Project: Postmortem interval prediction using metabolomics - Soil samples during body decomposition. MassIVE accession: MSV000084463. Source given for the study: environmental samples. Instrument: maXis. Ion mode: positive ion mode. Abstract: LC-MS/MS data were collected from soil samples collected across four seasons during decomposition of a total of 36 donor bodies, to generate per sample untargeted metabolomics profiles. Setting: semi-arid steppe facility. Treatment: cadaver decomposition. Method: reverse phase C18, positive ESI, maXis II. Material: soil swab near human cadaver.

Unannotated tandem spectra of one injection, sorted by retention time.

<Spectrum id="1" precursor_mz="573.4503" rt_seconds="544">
<mz>107.050 111.117 159.118 163.122 187.150 211.002 215.145 235.192 249.159 255.126 272.250 291.183 292.201 293.145 295.238 309.211 309.285 319.202 337.094 376.333 571.440 573.450</mz>
<intensity>2 2 2 2 2 2 2 3 5 2 4 10 2 2 2 2 3 4 2 2 3 100</intensity>
</Spectrum>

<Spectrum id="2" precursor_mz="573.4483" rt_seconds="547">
<mz>95.089 117.097 175.134 186.132 189.121 199.165 224.187 227.128 240.190 246.205 255.121 260.239 263.244 283.089 289.186 291.191 295.220 305.174 309.201 372.953 571.396 573.445</mz>
<intensity>7 9 7 6 7 8 6 7 6 7 7 7 7 9 11 10 12 6 6 6 7 100</intensity>
</Spectrum>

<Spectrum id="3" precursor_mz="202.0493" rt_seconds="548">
<mz>200.981 201.056 201.072 201.118 201.141 201.968 202.046 202.097</mz>
<intensity>8 14 11 22 11 19 100 15</intensity>
</Spectrum>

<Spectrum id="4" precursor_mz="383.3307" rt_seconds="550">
<mz>93.071 109.105 175.115 176.109 209.097 213.149 245.182 247.236 261.263 263.145 283.199 313.325 336.321 338.340 340.298 363.212 365.307 366.388 381.169 381.326 381.374 383.333</mz>
<intensity>10 13 9 7 4 10 8 10 4 10 6 8 5 5 11 9 5 6 7 9 6 100</intensity>
</Spectrum>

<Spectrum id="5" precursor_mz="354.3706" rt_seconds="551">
<mz>113.056 223.071 239.113 327.212 337.289 338.207 338.321 354.366</mz>
<intensity>11 9 12 4 8 8 9 100</intensity>
</Spectrum>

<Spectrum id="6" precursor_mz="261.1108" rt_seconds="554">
<mz>125.101</mz>
<intensity>100</intensity>
</Spectrum>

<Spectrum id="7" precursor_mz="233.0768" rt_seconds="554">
<mz>233.080 233.139 233.183</mz>
<intensity>100 12 16</intensity>
</Spectrum>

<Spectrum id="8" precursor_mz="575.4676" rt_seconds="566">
<mz>93.070 109.076 110.107 123.119 139.112 147.126 155.103 259.217 265.247 266.256 269.230 277.183 277.214 279.227 297.238 298.242 313.221 319.224 319.264 405.373 573.487 575.464</mz>
<intensity>4 6 7 8 4 4 4 4 9 4 5 4 5 12 7 5 4 23 4 7 8 100</intensity>
</Spectrum>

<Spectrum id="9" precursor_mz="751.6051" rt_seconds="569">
<mz>109.105 155.100 173.088 213.119 227.124 233.190 292.260 297.255 309.268 310.276 311.279 376.291 464.377 469.356 493.354 501.321 562.482 579.815 747.594 748.554 748.678 751.604</mz>
<intensity>4 4 3 3 7 3 4 3 4 10 3 3 3 4 6 3 4 3 3 4 5 100</intensity>
</Spectrum>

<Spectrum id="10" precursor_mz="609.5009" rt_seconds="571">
<mz>124.080 143.108 169.157 183.112 183.143 231.165 233.176 279.222 297.244 297.272 313.278 314.271 351.257 352.247 353.274 591.388 591.495 591.598 592.425 592.502 593.492 594.520</mz>
<intensity>11 10 11 11 17 11 13 13 15 11 56 25 22 13 39 14 100 10 11 61 11 14</intensity>
</Spectrum>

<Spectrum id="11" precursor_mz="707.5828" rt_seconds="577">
<mz>135.054 155.110 183.215 213.141 227.165 239.173 273.232 283.270 286.258 309.274 310.275 310.300 342.257 353.256 365.137 366.114 366.150 396.247 397.365 456.284 507.379 707.580</mz>
<intensity>2 1 1 3 2 1 2 3 1 2 1 1 1 1 7 2 4 1 1 2 3 100</intensity>
</Spectrum>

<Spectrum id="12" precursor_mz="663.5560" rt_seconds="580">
<mz>184.100 187.107 209.148 238.228 252.203 310.286 333.208 353.259 365.144 375.260 377.262 378.276 379.273 493.355 540.421 551.336 659.469 660.419 660.512 661.418 661.536 663.550</mz>
<intensity>2 2 2 2 2 2 2 2 2 2 4 2 2 2 2 2 3 2 12 5 13 100</intensity>
</Spectrum>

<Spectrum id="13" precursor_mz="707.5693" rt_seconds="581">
<mz>99.023 113.093 127.147 209.058 233.156 239.150 273.211 309.237 309.268 310.285 365.079 365.134 366.064 366.141 425.255 425.317 426.347 523.406 704.657 705.465 705.507 707.578</mz>
<intensity>2 2 2 3 3 2 2 2 2 4 3 18 2 2 2 2 2 2 2 2 3 100</intensity>
</Spectrum>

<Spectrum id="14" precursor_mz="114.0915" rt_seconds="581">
<mz>113.069 114.022 114.091</mz>
<intensity>14 14 100</intensity>
</Spectrum>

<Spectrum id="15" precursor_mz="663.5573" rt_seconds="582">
<mz>175.110 181.161 289.193 311.276 315.369 317.154 319.219 327.091 339.167 354.236 367.219 377.275 379.289 397.255 491.325 533.387 660.337 660.466 660.519 661.482 661.522 663.557</mz>
<intensity>2 3 3 4 2 2 2 2 2 2 2 2 2 2 2 2 2 5 4 5 4 100</intensity>
</Spectrum>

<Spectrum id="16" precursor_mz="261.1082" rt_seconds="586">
<mz>123.396 139.538</mz>
<intensity>100 100</intensity>
</Spectrum>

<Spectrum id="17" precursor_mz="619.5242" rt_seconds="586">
<mz>172.814 209.072 211.121 245.967 247.194 248.992 253.797 260.920 284.264 294.238 304.220 321.281 327.331 337.244 433.329 477.307 558.002 615.407 616.375 617.437 617.517 619.525</mz>
<intensity>4 3 7 4 3 3 4 5 5 3 5 4 4 4 3 3 3 3 4 3 10 100</intensity>
</Spectrum>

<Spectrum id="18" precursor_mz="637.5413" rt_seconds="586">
<mz>93.072 117.092 245.206 245.229 263.216 268.214 274.205 309.276 321.239 323.279 337.262 339.288 340.280 355.251 482.358 505.372 563.378 617.326 617.502 635.427 635.499 637.537</mz>
<intensity>7 8 4 5 4 3 4 11 4 4 7 7 7 5 4 4 3 5 5 4 12 100</intensity>
</Spectrum>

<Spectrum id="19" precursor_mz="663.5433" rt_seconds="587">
<mz>161.961 183.131 220.176 223.084 227.107 283.191 283.273 297.225 309.278 310.268 349.249 355.292 383.281 384.343 449.356 503.311 660.444 660.527 660.611 661.519 661.549 663.549</mz>
<intensity>2 2 2 2 2 2 2 2 2 2 2 2 3 2 2 2 3 4 2 2 2 100</intensity>
</Spectrum>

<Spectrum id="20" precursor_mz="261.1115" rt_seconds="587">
<mz>210.867</mz>
<intensity>100</intensity>
</Spectrum>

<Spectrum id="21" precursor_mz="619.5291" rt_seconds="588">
<mz>100.959 101.074 175.153 239.235 249.144 281.143 283.255 284.275 309.294 323.257 324.304 337.275 340.267 381.337 391.155 431.327 489.281 600.495 603.523 612.878 616.498 619.527</mz>
<intensity>3 3 4 3 2 3 6 2 4 2 2 5 3 2 3 2 3 3 2 2 2 100</intensity>
</Spectrum>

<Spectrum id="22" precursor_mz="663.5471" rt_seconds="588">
<mz>187.107 231.210 238.187 245.179 278.224 292.236 297.231 310.286 379.238 383.283 383.332 384.322 385.339 399.278 494.389 629.416 660.493 660.623 661.524 661.605 662.040 663.550</mz>
<intensity>1 1 1 1 1 1 1 2 2 2 4 1 2 1 1 1 3 2 4 2 1 100</intensity>
</Spectrum>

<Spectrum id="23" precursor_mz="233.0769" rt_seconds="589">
<mz>232.115 233.024 233.078</mz>
<intensity>17 25 100</intensity>
</Spectrum>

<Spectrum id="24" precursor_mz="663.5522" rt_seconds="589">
<mz>118.088 153.094 193.098 239.144 279.176 321.280 329.174 331.106 365.101 367.279 381.232 383.333 518.505 571.494 643.559 646.582 660.453 660.527 660.634 661.436 661.492 663.550</mz>
<intensity>1 1 1 2 3 1 2 1 1 1 1 3 1 1 1 2 1 2 1 1 4 100</intensity>
</Spectrum>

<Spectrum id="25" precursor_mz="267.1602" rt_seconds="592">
<mz>251.121</mz>
<intensity>100</intensity>
</Spectrum>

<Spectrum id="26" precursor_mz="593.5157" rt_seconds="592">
<mz>95.044 155.054 200.165 204.053 215.152 249.108 273.256 295.267 298.267 309.276 310.243 323.295 324.281 341.294 393.290 422.344 423.026 545.374 590.442 591.502 591.541 593.511</mz>
<intensity>4 5 4 3 3 4 4 5 3 3 5 8 4 3 5 3 3 4 3 7 6 100</intensity>
</Spectrum>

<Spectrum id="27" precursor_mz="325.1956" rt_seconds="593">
<mz>245.133 305.201 307.243 307.279 325.198</mz>
<intensity>14 16 12 22 100</intensity>
</Spectrum>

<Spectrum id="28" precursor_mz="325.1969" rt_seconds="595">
<mz>241.981 265.124 305.235 323.134 323.189</mz>
<intensity>38 43 33 100 67</intensity>
</Spectrum>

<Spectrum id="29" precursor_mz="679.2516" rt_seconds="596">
<mz>200.938 226.952 337.104 338.112 339.106 365.062 365.133 366.137 472.891 540.901</mz>
<intensity>6 13 71 8 5 10 100 18 6 5</intensity>
</Spectrum>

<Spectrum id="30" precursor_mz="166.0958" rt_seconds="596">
<mz>96.072 124.090 125.073 148.095 149.084</mz>
<intensity>100 89 89 32 68</intensity>
</Spectrum>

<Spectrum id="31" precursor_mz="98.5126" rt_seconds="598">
<mz>87.008 92.935 96.014 96.999</mz>
<intensity>100 53 57 73</intensity>
</Spectrum>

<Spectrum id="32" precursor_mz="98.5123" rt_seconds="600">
<mz>77.950 77.998 87.004 96.009</mz>
<intensity>100 74 79 66</intensity>
</Spectrum>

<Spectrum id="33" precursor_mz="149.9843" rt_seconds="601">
<mz>105.027 107.036 116.971 128.026 145.990 146.034</mz>
<intensity>17 10 30 18 47 100</intensity>
</Spectrum>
